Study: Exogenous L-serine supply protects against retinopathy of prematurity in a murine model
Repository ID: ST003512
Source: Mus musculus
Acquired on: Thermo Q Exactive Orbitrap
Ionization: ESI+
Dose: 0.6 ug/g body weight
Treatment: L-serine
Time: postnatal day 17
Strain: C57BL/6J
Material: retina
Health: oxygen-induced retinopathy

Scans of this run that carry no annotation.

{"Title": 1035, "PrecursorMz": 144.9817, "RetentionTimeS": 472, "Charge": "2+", "Mz": [57.702,57.946,58.311,58.431,58.678,61.099,61.229,62.222,62.843,62.930,69.895,78.360,84.693,88.461,91.686,100.648,115.538,121.966], "rel": [17,17,17,14,15,24,16,24,17,100,21,27,19,29,17,18,16,93]}

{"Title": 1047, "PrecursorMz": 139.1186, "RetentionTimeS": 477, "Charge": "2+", "Mz": [59.365,59.807,61.626,61.893,62.220,63.253,63.392,66.261,69.895,72.784,78.356,79.533,88.400,88.459,92.111,98.200,108.154,152.081], "rel": [14,13,14,18,17,15,13,15,13,12,18,12,16,21,100,13,13,13]}

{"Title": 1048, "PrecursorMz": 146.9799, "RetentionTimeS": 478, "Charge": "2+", "Mz": [58.851,61.495,61.760,62.220,62.297,62.568,62.708,64.928,69.034,69.894,78.357,84.688,86.598,100.647,123.964,134.001,149.124,165.021], "rel": [26,25,32,36,32,26,26,100,41,27,42,36,25,27,79,26,25,31]}

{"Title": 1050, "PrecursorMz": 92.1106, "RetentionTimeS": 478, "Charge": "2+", "Mz": [56.013,56.634,59.427,60.448,60.578,61.626,62.162,63.116,69.868,69.896,78.328,78.361,79.637,84.689,86.159,88.457,92.111,100.604], "rel": [51,44,58,81,41,47,63,38,45,45,41,71,39,81,62,56,100,48]}

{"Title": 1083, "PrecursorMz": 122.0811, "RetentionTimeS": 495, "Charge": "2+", "Mz": [56.050,56.053,57.034,58.433,59.177,61.493,62.098,62.222,62.730,62.773,78.328,78.358,84.686,84.691,88.456,92.661,100.646,115.540], "rel": [100,49,51,63,48,79,59,76,68,51,49,58,53,48,46,57,58,58]}

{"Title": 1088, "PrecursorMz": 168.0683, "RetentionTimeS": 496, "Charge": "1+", "Mz": [55.995,61.893,69.893,91.951,134.000,168.069], "rel": [20,42,30,23,26,100]}

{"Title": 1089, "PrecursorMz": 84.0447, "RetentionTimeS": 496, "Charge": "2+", "Mz": [56.050,58.432,61.099,61.231,62.220,62.297,62.842,62.883,64.090,69.893,78.357,79.535,82.333,84.045,88.455,96.188,100.646,102.821], "rel": [86,4,4,4,7,5,5,4,4,5,6,4,4,100,5,4,4,4]}

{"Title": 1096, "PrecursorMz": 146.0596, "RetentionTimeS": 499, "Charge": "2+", "Mz": [58.371,59.807,62.096,62.220,62.568,62.707,63.255,63.393,67.614,69.893,78.357,82.129,85.721,91.055,100.648,115.538,118.065,146.059], "rel": [12,13,13,17,13,16,13,14,12,20,19,13,12,38,12,15,100,26]}

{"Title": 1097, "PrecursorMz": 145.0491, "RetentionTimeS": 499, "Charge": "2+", "Mz": [61.495,62.097,62.220,62.568,62.930,64.949,78.359,84.690,85.029,88.460,95.013,99.044,100.648,115.539,121.966,133.997,145.049,163.664], "rel": [36,22,27,24,100,23,30,28,69,24,38,69,24,24,77,21,34,23]}

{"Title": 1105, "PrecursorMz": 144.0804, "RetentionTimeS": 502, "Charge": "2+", "Mz": [58.066,58.850,59.051,60.191,60.367,61.494,62.098,62.222,62.710,69.895,78.359,84.687,88.463,98.060,114.188,134.004,144.081,157.266], "rel": [13,15,18,15,14,15,17,19,15,21,16,19,16,17,13,17,100,20]}

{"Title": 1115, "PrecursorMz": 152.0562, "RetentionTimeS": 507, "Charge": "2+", "Mz": [55.030,60.446,61.759,64.802,69.894,78.329,78.359,82.040,84.689,88.460,100.647,110.035,111.088,115.539,128.046,133.996,135.030,152.057], "rel": [3,2,2,3,2,2,2,2,2,2,2,8,2,2,8,2,3,100]}

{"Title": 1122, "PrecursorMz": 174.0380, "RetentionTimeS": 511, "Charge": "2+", "Mz": [57.945,58.067,59.177,59.302,59.934,61.099,62.221,63.393,63.865,64.090,69.894,73.471,78.357,78.523,78.952,84.691,88.460,174.038], "rel": [44,44,37,45,34,47,46,40,35,43,44,43,73,34,37,50,46,100]}

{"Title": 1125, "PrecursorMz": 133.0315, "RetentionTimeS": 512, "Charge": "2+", "Mz": [58.996,59.427,60.448,61.011,61.231,61.760,62.222,62.732,63.115,64.802,69.897,72.004,78.359,84.689,85.011,85.029,87.027,133.032], "rel": [14,7,11,100,7,7,8,7,8,7,8,7,9,11,7,9,84,21]}

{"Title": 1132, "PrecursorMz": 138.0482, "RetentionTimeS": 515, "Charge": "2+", "Mz": [59.934,60.318,60.707,61.495,61.762,61.895,62.568,63.018,64.234,69.895,78.360,84.687,84.798,88.462,91.040,115.546,133.995,138.049], "rel": [25,19,21,20,17,21,23,100,16,18,24,17,18,18,96,18,17,31]}

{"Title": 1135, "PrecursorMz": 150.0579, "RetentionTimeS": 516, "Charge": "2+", "Mz": [56.050,61.011,61.495,62.221,62.297,62.841,69.895,74.024,74.061,78.362,85.029,87.027,102.055,104.053,133.032,150.058], "rel": [100,72,2,2,2,2,3,5,5,2,2,7,12,49,30,5]}

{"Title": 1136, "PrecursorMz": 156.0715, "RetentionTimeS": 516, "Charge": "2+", "Mz": [60.057,61.627,62.098,62.221,62.231,62.432,63.018,65.526,77.028,78.068,78.327,78.359,88.457,91.040,107.066,109.064,138.049,156.072], "rel": [100,5,5,4,4,4,63,4,6,5,4,7,5,3,14,55,32,6]}

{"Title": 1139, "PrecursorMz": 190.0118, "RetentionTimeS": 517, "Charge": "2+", "Mz": [56.751,60.448,60.839,61.760,62.222,62.705,62.732,63.117,65.236,78.361,84.001,84.689,88.459,100.649,101.287,116.071], "rel": [45,58,46,50,67,57,64,53,50,77,56,100,77,53,51,96]}

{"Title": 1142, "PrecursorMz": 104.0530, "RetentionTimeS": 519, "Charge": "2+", "Mz": [56.050,61.011,62.930], "rel": [34,100,10]}

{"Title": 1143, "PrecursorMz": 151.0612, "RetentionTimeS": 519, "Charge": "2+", "Mz": [56.050,57.053,61.011,62.011,62.015,62.221,62.569,63.671,63.812,65.672,69.896,78.359,84.640,84.690,88.463,105.056,134.000,134.034], "rel": [86,100,72,24,47,25,21,23,25,26,21,22,21,30,22,56,21,63]}

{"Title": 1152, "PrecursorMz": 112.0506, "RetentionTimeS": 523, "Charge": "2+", "Mz": [52.019,60.707,62.163,62.221,67.030,68.014,69.045,69.896,71.025,78.359,84.687,88.459,94.040,95.024,112.051], "rel": [2,1,1,1,4,3,14,1,1,1,1,1,5,33,100]}

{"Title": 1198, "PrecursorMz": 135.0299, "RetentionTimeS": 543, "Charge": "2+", "Mz": [53.208,60.967,61.229,61.627,62.219,63.531,66.407,78.361,84.213,84.690,87.270,88.460,95.179,115.537,125.257,125.829,125.856,153.041], "rel": [26,35,66,34,32,33,26,30,31,30,27,35,24,31,26,27,24,100]}

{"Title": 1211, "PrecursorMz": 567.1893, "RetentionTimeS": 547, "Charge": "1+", "Mz": [61.032,69.897,134.001,152.056,153.041,209.874,209.899,252.743,284.097], "rel": [10,16,14,39,14,100,52,10,22]}

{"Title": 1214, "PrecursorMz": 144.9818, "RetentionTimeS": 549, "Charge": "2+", "Mz": [58.920,59.619,60.191,62.219,62.709,62.930,64.518,66.557,69.871,69.894,75.426,78.362,84.686,88.462,100.648,115.544,121.966,134.000], "rel": [14,15,15,19,17,100,19,18,16,19,15,19,19,27,16,15,91,18]}

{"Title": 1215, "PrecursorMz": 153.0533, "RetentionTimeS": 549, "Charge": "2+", "Mz": [52.130,59.301,59.304,61.627,62.220,69.894,72.957,78.359,82.642,83.791,84.689,88.461,100.649,111.039,118.969,129.049,134.001], "rel": [50,74,46,66,65,71,52,71,51,48,93,71,63,100,50,85,67]}

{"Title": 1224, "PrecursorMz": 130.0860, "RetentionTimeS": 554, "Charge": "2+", "Mz": [50.544,56.531,61.229,61.628,64.233,66.260,66.408,68.683,69.894,78.360,84.045,84.081,84.522,84.688,85.222,88.463,121.724,130.086], "rel": [5,5,5,7,5,8,6,5,6,11,8,100,7,8,5,7,6,12]}

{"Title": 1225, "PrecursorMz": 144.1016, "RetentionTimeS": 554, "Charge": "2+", "Mz": [58.066,58.187,58.556,61.230,61.760,62.163,62.222,62.707,63.116,63.810,69.893,78.356,84.081,84.689,86.158,88.460,133.997,144.102], "rel": [27,10,9,24,10,9,9,9,9,11,13,16,26,17,9,10,12,100]}

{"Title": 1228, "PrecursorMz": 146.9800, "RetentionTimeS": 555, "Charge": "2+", "Mz": [56.168,57.823,59.300,59.806,61.893,62.097,62.219,63.253,64.928,69.034,78.327,78.358,78.390,84.688,88.461,103.880,123.965,157.264], "rel": [23,26,26,24,23,22,30,40,86,79,26,35,25,41,34,23,100,26]}

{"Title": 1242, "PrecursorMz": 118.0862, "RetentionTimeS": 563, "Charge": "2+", "Mz": [58.066,59.074,118.086], "rel": [78,49,100]}

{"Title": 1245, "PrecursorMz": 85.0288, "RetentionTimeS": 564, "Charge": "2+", "Mz": [56.752,57.034,58.310,61.494,61.627,62.098,62.221,62.710,62.772,63.671,64.517,69.870,78.357,79.534,85.029,88.457], "rel": [2,15,2,4,3,3,2,2,2,2,3,2,2,2,100,3]}

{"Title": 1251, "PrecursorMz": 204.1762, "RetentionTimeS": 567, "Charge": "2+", "Mz": [57.034,60.081,85.029,144.102,145.049,214.589], "rel": [4,20,100,2,11,2]}

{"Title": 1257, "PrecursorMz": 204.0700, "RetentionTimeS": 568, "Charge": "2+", "Mz": [57.034,60.081,85.029,144.102,145.049], "rel": [3,22,100,3,15]}

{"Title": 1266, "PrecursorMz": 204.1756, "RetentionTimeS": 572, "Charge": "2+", "Mz": [57.034,60.081,84.081,85.029,145.050,214.529], "rel": [3,23,2,100,14,3]}

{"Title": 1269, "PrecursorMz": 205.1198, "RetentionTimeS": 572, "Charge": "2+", "Mz": [57.034,60.081,61.085,78.357,84.690,85.029,86.032,145.050,145.105,146.053,215.934], "rel": [4,26,11,2,2,100,74,7,3,15,4]}

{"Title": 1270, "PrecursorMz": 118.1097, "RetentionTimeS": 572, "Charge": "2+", "Mz": [58.066,59.074], "rel": [100,64]}

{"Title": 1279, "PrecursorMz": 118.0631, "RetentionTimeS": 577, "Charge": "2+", "Mz": [58.066,59.074], "rel": [100,68]}

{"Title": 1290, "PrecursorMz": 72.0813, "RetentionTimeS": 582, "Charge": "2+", "Mz": [53.039,55.055,56.050,57.058,72.081], "rel": [6,100,9,43,67]}

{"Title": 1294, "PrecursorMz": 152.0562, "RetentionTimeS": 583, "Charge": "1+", "Mz": [61.895,64.946,134.003,142.102,152.056], "rel": [9,7,8,8,100]}

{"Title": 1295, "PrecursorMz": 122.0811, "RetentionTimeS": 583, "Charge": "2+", "Mz": [56.050,57.034,59.807,59.936,60.062,61.495,62.221,62.709,63.671,67.161,69.895,78.359,79.728,84.689,88.460,97.499,100.647,104.071], "rel": [100,46,48,36,37,47,41,42,35,41,39,63,40,46,37,37,38,42]}

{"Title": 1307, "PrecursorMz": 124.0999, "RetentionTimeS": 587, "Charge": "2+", "Mz": [57.823,59.068,62.007,62.297,62.568,63.672,65.307,65.523,75.413,77.092,78.357,82.747,83.370,84.687,86.822,88.459,100.648,134.001], "rel": [4,36,6,5,8,4,4,4,4,100,6,5,3,6,5,7,5,4]}

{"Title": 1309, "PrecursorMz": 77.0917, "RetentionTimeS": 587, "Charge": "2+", "Mz": [57.053,59.068,60.057,61.065,77.092], "rel": [3,100,4,29,39]}

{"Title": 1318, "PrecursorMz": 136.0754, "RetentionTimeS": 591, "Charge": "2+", "Mz": [61.494,62.221,62.567,65.039,69.896,84.687,88.461,91.055,107.050,118.066,119.049,136.075], "rel": [2,2,2,9,2,3,2,100,7,4,22,21]}

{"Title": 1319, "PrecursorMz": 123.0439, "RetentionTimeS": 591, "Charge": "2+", "Mz": [53.039,56.517,57.825,60.319,60.966,61.494,62.220,62.841,67.055,77.039,78.329,78.362,84.686,88.461,95.050,105.045,123.044,134.002], "rel": [6,2,3,2,2,4,3,3,4,3,3,3,3,3,100,12,18,3]}

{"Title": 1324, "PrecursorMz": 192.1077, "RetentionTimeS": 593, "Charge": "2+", "Mz": [58.678,60.448,62.220,62.978,63.116,78.359,84.688,88.461,98.078,101.070,114.073,115.542,127.076,130.067,145.100,156.074,174.085,192.108], "rel": [4,6,5,5,5,6,7,6,67,30,7,5,30,35,100,19,51,8]}

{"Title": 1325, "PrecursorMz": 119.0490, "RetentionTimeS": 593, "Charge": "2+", "Mz": [56.058,58.066,59.069,59.427,60.077,60.448,60.837,61.760,62.220,62.704,65.039,72.081,73.085,78.361,84.689,88.461,91.055,119.049], "rel": [6,8,12,5,5,4,5,4,4,5,25,8,22,5,5,5,100,22]}

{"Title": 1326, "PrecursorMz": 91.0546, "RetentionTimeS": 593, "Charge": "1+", "Mz": [60.968,64.092,65.039,91.055], "rel": [7,9,42,100]}

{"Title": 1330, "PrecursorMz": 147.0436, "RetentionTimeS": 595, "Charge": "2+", "Mz": [60.706,61.495,62.097,62.220,62.569,64.928,65.039,66.558,69.034,78.327,78.361,88.462,91.055,115.540,119.049,123.965,147.044,157.259], "rel": [21,15,13,13,14,45,32,13,26,17,14,17,78,16,100,46,23,16]}

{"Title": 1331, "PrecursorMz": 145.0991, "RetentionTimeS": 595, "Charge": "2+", "Mz": [60.319,60.968,61.893,62.220,62.298,62.930,62.978,67.614,69.895,70.056,78.361,84.687,98.078,115.542,121.966,127.076,140.871,145.100], "rel": [13,16,11,15,13,56,11,12,13,13,17,15,100,12,36,21,11,24]}

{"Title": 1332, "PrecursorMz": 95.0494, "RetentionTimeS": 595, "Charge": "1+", "Mz": [53.039,59.935,60.062,61.895,69.893,95.050], "rel": [9,9,10,11,12,100]}

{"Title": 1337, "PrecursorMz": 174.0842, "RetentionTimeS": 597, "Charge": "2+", "Mz": [61.230,61.760,62.911,63.811,64.516,65.671,78.359,84.691,84.961,88.460,95.457,98.078,101.070,111.065,127.076,130.068,134.063,156.074], "rel": [19,6,8,11,7,8,10,7,7,10,7,17,58,9,28,100,7,22]}

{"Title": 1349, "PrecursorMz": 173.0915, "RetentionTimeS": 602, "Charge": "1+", "Mz": [58.555,59.870,60.126,60.447,61.627,62.098,62.730,70.066,78.359,82.172,84.686,88.458,88.463,90.730,99.516,100.648,100.693,173.092], "rel": [5,4,4,5,4,4,5,100,8,4,4,5,5,4,4,6,5,12]}

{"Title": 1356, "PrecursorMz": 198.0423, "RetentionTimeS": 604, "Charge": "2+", "Mz": [58.803,60.966,62.220,62.297,63.255,69.895,70.066,78.358,83.790,84.690,88.461,108.012,115.540,134.003,152.037,157.260,198.043,214.817], "rel": [6,6,8,8,8,6,27,10,7,7,10,6,7,7,100,6,9,18]}

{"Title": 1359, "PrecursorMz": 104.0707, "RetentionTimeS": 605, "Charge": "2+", "Mz": [58.066,62.930,104.071], "rel": [100,2,6]}

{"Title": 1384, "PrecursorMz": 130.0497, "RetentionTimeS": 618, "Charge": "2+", "Mz": [56.050,84.045,84.081], "rel": [11,22,100]}

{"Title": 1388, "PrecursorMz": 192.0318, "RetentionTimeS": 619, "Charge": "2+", "Mz": [58.996,61.494,62.220,62.569,69.893,78.356,84.687,86.990,88.040,88.459,94.651,98.078,100.022,105.001,115.537,145.099,146.027,192.033], "rel": [63,5,8,6,5,5,5,15,30,5,5,6,30,9,4,7,100,10]}

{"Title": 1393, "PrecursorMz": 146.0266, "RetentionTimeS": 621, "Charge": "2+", "Mz": [58.996,59.679,62.218,62.978,63.186,64.803,67.921,68.076,69.896,78.360,80.714,84.685,84.690,100.022,100.650,105.001,134.003,146.026], "rel": [90,13,23,13,14,14,15,14,14,27,12,17,19,100,17,18,13,25]}

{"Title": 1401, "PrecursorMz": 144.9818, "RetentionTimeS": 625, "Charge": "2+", "Mz": [56.988,60.446,61.894,62.220,62.930,63.115,63.530,64.804,69.011,77.996,78.358,84.690,88.459,92.661,95.659,100.648,115.541,121.967], "rel": [12,12,12,12,100,15,10,15,10,10,15,17,16,10,10,16,13,94]}

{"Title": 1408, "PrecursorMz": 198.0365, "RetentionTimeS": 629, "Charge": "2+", "Mz": [59.177,61.628,61.895,62.222,63.391,66.114,67.462,78.327,78.358,78.363,84.689,88.462,100.647,115.542,146.919,198.036,218.458,218.481], "rel": [43,54,43,61,50,45,46,41,58,41,40,46,50,53,40,100,82,69]}

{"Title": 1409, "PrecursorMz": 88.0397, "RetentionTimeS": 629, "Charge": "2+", "Mz": [50.699,58.433,59.681,60.448,61.494,62.220,62.298,62.567,62.841,64.946,66.859,69.893,76.166,78.360,84.687,88.040,96.713,100.649], "rel": [7,9,7,10,15,9,10,11,11,7,7,8,8,13,8,100,7,9]}

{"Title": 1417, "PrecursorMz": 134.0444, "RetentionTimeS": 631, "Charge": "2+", "Mz": [58.803,61.761,62.098,62.221,62.300,62.707,62.978,63.811,66.706,69.893,74.024,78.357,84.689,88.040,88.457,100.644,115.534,116.034], "rel": [4,3,5,4,3,4,3,4,3,3,100,5,5,46,4,3,3,4]}

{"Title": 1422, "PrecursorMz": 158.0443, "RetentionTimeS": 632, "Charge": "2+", "Mz": [53.003,58.310,59.052,60.045,60.061,62.220,70.029,70.066,74.024,78.327,78.357,84.688,88.040,98.024,99.008,112.087,116.034,133.996], "rel": [5,6,5,18,5,6,16,7,11,6,6,5,100,5,16,7,6,6]}

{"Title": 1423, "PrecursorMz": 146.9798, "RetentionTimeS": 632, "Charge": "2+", "Mz": [57.944,58.858,60.126,60.447,61.893,62.220,63.531,64.020,64.803,64.928,69.034,69.894,78.328,78.362,88.460,115.540,123.964,157.263], "rel": [27,22,23,29,24,34,22,24,22,95,57,23,27,47,42,25,100,29]}

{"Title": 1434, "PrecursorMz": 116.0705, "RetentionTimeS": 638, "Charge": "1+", "Mz": [70.066,116.071], "rel": [100,8]}

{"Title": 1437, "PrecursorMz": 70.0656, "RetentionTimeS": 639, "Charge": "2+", "Mz": [68.050,70.066], "rel": [2,100]}

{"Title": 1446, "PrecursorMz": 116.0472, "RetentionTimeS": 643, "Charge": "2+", "Mz": [70.066], "rel": [100]}

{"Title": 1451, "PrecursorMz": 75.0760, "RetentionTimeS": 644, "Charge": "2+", "Mz": [62.222,62.296,62.567,64.091,69.893,73.060,75.076,78.360,84.691,88.458], "rel": [1,1,1,1,1,2,100,1,1,1]}

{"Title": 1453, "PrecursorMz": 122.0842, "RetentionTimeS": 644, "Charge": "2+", "Mz": [75.076,122.085], "rel": [100,8]}

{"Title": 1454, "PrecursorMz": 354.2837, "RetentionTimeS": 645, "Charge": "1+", "Mz": [62.978,64.091,69.896,116.851,134.003], "rel": [55,67,100,42,61]}

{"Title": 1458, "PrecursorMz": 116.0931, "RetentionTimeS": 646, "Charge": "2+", "Mz": [70.066], "rel": [100]}

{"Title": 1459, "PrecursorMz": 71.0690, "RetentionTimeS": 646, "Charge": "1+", "Mz": [54.042,69.053,71.069], "rel": [1,2,100]}

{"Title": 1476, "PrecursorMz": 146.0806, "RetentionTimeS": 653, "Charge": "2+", "Mz": [56.081,58.555,59.176,60.319,61.759,62.219,62.842,63.673,64.092,78.358,78.567,84.688,88.456,93.149,100.076,100.646,133.995,146.081], "rel": [10,10,10,12,9,12,10,9,9,18,10,10,9,9,100,12,11,19]}

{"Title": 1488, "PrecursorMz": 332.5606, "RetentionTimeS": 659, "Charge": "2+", "Mz": [60.446,60.706,61.098,61.894,62.219,62.297,62.910,63.810,78.328,78.358,84.004,88.460,122.078,123.055,136.062,167.306,215.650,316.507], "rel": [25,24,26,29,33,28,24,33,24,43,27,37,23,100,91,23,80,24]}

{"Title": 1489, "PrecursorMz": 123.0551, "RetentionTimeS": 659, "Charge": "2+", "Mz": [58.804,60.318,60.447,61.494,62.220,62.728,63.116,78.354,79.508,80.050,82.540,84.214,84.687,88.460,90.263,96.045,123.055,133.996], "rel": [6,5,5,7,6,6,6,6,5,53,5,4,8,5,4,21,100,7]}

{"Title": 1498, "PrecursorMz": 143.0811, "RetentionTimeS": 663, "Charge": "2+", "Mz": [56.050,60.464,60.968,61.230,61.494,62.097,62.297,62.840,65.819,66.857,68.050,69.897,78.361,90.022,97.076,100.645,100.652,143.081], "rel": [21,13,19,25,14,18,24,13,14,14,54,18,15,13,100,12,19,67]}

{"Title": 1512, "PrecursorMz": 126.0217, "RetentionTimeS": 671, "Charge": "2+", "Mz": [58.803,60.317,60.707,61.495,62.095,62.220,62.569,66.558,69.895,78.359,79.148,79.522,84.690,100.615,108.012,108.996,115.538,126.022], "rel": [2,2,2,1,2,3,2,2,2,3,2,1,2,2,64,3,2,100]}
